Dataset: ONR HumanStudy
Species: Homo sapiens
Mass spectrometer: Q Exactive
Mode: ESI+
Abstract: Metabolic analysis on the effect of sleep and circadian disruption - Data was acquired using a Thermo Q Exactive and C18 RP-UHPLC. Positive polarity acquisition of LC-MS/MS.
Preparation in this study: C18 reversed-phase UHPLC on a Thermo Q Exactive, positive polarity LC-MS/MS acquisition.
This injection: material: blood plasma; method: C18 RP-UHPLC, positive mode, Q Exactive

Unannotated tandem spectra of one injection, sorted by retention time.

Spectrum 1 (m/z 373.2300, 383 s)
Dominant: 90.977 327.227
Intermediate: 240.867 299.191 328.235 337.327
Minor: 116.996 167.979

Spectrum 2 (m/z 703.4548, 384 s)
Dominant: 184.073 703.451
Intermediate: 65.060 90.977 158.966 168.804 226.953 580.369
Minor: 54.058

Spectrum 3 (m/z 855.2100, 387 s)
Dominant: 184.073
Intermediate: 86.097 92.968 100.933 146.983 195.890 617.046

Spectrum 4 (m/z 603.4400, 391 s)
Dominant: 603.434
Intermediate: 81.071 267.136
Minor: 83.086 90.978 95.086 109.102 227.105 260.175 292.250 323.256 401.388 584.582 585.588

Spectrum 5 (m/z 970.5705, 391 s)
Dominant: 86.096 146.982
Intermediate: 81.071 215.076 307.310 651.537

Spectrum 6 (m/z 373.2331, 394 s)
Dominant: 90.977 327.227 328.229
Intermediate: 124.048 326.215 342.723
Minor: 79.872

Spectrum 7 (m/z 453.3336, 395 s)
Dominant: 187.036
Intermediate: 133.065 188.043 437.440 453.332

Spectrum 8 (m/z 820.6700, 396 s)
Dominant: 86.096 146.982 184.073
Intermediate: 820.680
Minor: 57.071 71.086 125.001

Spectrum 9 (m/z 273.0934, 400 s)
Dominant: 273.094
Minor: 85.065 87.044 88.076 90.977 125.989 150.104 178.011 219.166 227.034

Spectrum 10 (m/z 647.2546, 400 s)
Dominant: 164.920 232.907
Intermediate: 142.939 264.272

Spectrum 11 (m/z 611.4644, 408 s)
Dominant: 162.909 164.922 611.464
Intermediate: 146.913 285.245
Minor: 57.071 57.081 60.985 66.990 71.875 531.257

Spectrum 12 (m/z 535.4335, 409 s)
Dominant: 494.567 535.434
Intermediate: 90.977 269.286 282.282 301.213 303.795 495.577
Minor: 65.948 100.983 169.026 335.683

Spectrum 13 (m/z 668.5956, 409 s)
Dominant: 668.595
Minor: 90.977 171.016 172.017 283.267 334.071

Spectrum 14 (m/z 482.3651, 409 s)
Dominant: 441.342 482.360
Intermediate: 90.977 130.165 400.363
Minor: 57.071

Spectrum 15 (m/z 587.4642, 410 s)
Dominant: 174.819

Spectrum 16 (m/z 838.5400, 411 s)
Dominant: 184.073
Intermediate: 86.096 90.977 125.001 146.982 158.966 185.079 226.951 655.495

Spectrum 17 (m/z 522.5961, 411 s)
Dominant: 522.597
Minor: 51.066 55.890 57.070 71.086 90.977 168.848 184.076 481.521 482.368

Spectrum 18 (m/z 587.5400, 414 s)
Dominant: 587.549
Minor: 52.062 55.227 66.626 132.524 139.616

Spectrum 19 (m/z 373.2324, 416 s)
Dominant: 90.977 327.226
Intermediate: 328.235
Minor: 105.081 239.112

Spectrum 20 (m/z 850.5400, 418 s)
Dominant: 86.097 146.982 184.073
Intermediate: 763.071
Minor: 240.277

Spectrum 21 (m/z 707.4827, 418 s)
Dominant: 90.977 639.493 640.498
Intermediate: 73.029 87.029 150.042 184.076 204.062 219.756 251.929 575.518
Minor: 57.956 97.893 133.087

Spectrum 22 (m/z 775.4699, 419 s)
Dominant: 184.073 198.089
Intermediate: 86.097 185.079 639.508
Minor: 139.017

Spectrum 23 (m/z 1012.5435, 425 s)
Dominant: 86.096 91.057 146.982
Intermediate: 73.047 167.057 225.045 237.080 285.014 299.060 355.071 359.035 625.529 808.596
Minor: 809.603

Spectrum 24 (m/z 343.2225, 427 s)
Dominant: 343.223
Intermediate: 87.045 90.977 107.968 113.955 281.250 299.199

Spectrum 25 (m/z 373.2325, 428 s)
Dominant: 90.976 327.226
Intermediate: 328.236
Minor: 155.110

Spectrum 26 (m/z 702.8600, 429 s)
Dominant: 90.977 158.966 226.951
Intermediate: 184.076 294.941 362.933
Minor: 508.363

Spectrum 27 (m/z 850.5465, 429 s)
Dominant: 86.097 146.982 184.073
Intermediate: 599.510 782.582
Minor: 81.070 125.001 162.957 304.918 750.322

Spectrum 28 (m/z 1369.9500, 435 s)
Dominant: 439.203 495.266 496.269 551.328 607.390 663.453 664.456
Intermediate: 57.070 383.141 384.145 440.207 552.332 608.393 665.460

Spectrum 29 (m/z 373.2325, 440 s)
Dominant: 90.977 327.227
Intermediate: 328.235

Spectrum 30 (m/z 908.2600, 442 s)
Dominant: 91.057 167.057 239.094 299.065 305.984 355.075
Intermediate: 73.047 104.108 184.075 225.046 286.014 300.065 359.031 361.030

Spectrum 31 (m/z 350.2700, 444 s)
Dominant: 304.259 350.267
Intermediate: 83.086 90.977 305.268 311.128 338.825

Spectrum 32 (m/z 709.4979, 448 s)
Dominant: 641.511 642.515
Intermediate: 90.976 643.535

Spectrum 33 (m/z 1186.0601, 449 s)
Dominant: 522.597 523.600
Intermediate: 146.983 226.951 524.614
Minor: 90.977

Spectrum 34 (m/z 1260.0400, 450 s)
Dominant: 641.511 642.514
Intermediate: 100.133 112.948 120.120 146.983 176.218 289.275 338.409 432.244 539.370 897.374

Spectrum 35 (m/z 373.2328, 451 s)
Dominant: 90.976 327.226
Intermediate: 328.235 339.069 339.111 373.237
Minor: 180.783 256.800 323.757

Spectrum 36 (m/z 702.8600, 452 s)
Dominant: 90.976 158.964 226.951
Intermediate: 184.076 294.941 362.929

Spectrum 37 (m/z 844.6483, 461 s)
Dominant: 184.073
Intermediate: 86.096 146.982 185.077

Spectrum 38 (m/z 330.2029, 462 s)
Dominant: 124.087 165.113 207.124
Intermediate: 83.060 125.071 125.091 148.087 166.098 208.127 230.140 266.877 284.882
Minor: 166.118 244.893

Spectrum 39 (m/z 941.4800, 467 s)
Dominant: 359.166
Intermediate: 226.943 341.310 357.152 360.169 495.167
